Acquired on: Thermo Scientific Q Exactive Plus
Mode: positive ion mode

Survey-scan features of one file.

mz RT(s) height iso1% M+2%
131.0492 162 3.9e6 10 -
107.0491 162 2.3e6 8 -
93.0699 162 5.5e5 - -
118.0863 163 3.8e6 - -
167.0837 163 1.3e6 7 12
158.9616 163 1.1e6 - -
331.1652 163 1.1e6 19 -
121.0781 163 6.3e5 13 -
88.0758 163 2.0e6 - -
120.0764 164 9.2e5 - -
219.1341 165 9.2e5 9 -
109.1013 166 5.5e5 - -
139.9823 167 5.2e5 - -
254.1600 170 1.7e6 10 -
191.0915 170 9.2e5 9 -
88.0758 175 1.7e6 - -
246.1450 176 1.1e6 10 -
260.1607 178 5.1e5 12 -
203.1392 181 9.8e5 8 -
118.0863 182 3.0e6 - -
113.9638 184 1.3e6 - -
272.1607 192 7.5e5 13 -
227.1029 193 4.2e6 10 1
88.0759 193 1.6e6 - -
233.1499 193 7.5e5 11 -
143.1181 193 1.0e6 6 -
86.0967 193 1.0e6 - -
173.1651 194 6.1e5 10 -
205.0974 195 1.5e6 - -
113.9639 199 1.3e6 - -
247.1291 201 1.0e6 11 -
243.1342 202 1.6e6 11 -
212.1495 203 8.8e5 8 -
188.0708 204 9.1e5 - -
158.1178 206 2.2e6 8 -
112.1122 206 5.4e5 8 -
209.1022 211 2.3e6 8 2
100.0758 214 3.9e6 - -
91.0391 217 5.8e5 - -
203.1394 219 7.3e5 9 -
233.1499 223 6.5e5 11 -
100.1121 223 5.4e5 - -
105.0700 227 3.9e6 - -
229.1550 227 2.8e6 11 -
247.1115 228 1.2e6 11 4
333.1116 228 8.6e5 14 -
247.1290 230 2.1e6 10 -
88.0759 230 1.6e6 - -
441.1969 230 7.3e5 - -
118.0863 232 2.9e6 - -
208.0607 234 1.0e6 10 -
261.1447 234 1.4e6 12 -
621.2603 234 6.3e5 - -
88.0759 237 1.7e6 - -
167.0453 237 1.9e6 8 -
113.9639 237 1.2e6 2 -
359.0910 242 1.6e6 17 4
247.1291 242 1.4e6 11 -
231.1707 244 2.3e6 10 -
145.1337 244 9.9e5 7 -
232.2023 244 8.4e5 11 -
255.1342 245 1.2e6 12 -
237.1236 245 7.8e5 - -
251.1393 246 2.6e6 13 -
148.1122 247 7.7e5 9 -
238.1288 253 8.4e5 9 -
281.0995 257 5.6e5 - -
331.1977 258 5.6e5 12 -
274.1763 259 5.1e5 11 -
298.1862 260 4.3e6 12 2
235.1179 260 2.9e6 10 -
367.1502 260 1.3e6 20 3
187.1807 260 8.9e5 11 -
231.1705 263 4.8e6 11 -
127.0754 264 3.9e6 6 -
145.0861 264 1.4e6 7 -
81.0702 264 1.2e6 9 -
474.1730 265 1.6e6 21 -
261.1447 268 2.6e6 11 -
261.1312 268 7.3e5 14 -
133.0860 268 5.7e5 - -
223.1080 269 1.8e6 12 -
348.1766 269 1.1e6 15 -
206.0449 270 6.7e5 - -
409.1870 271 4.6e6 26 3
146.0601 271 2.3e6 8 -
144.0809 271 2.0e6 - -
159.0918 271 1.9e6 - -
118.0651 271 1.2e6 11 -
132.0808 271 1.1e6 - -
130.0651 271 1.0e6 - -
206.0951 271 7.4e5 - -
275.1102 272 2.4e6 11 -
88.0758 272 2.0e6 - -
331.0959 272 9.2e5 14 -
332.1816 273 1.3e6 15 -
116.0706 274 1.3e6 - -
312.1655 278 1.3e6 13 -
316.1968 278 1.2e6 13 -
284.1343 278 1.1e6 10 -
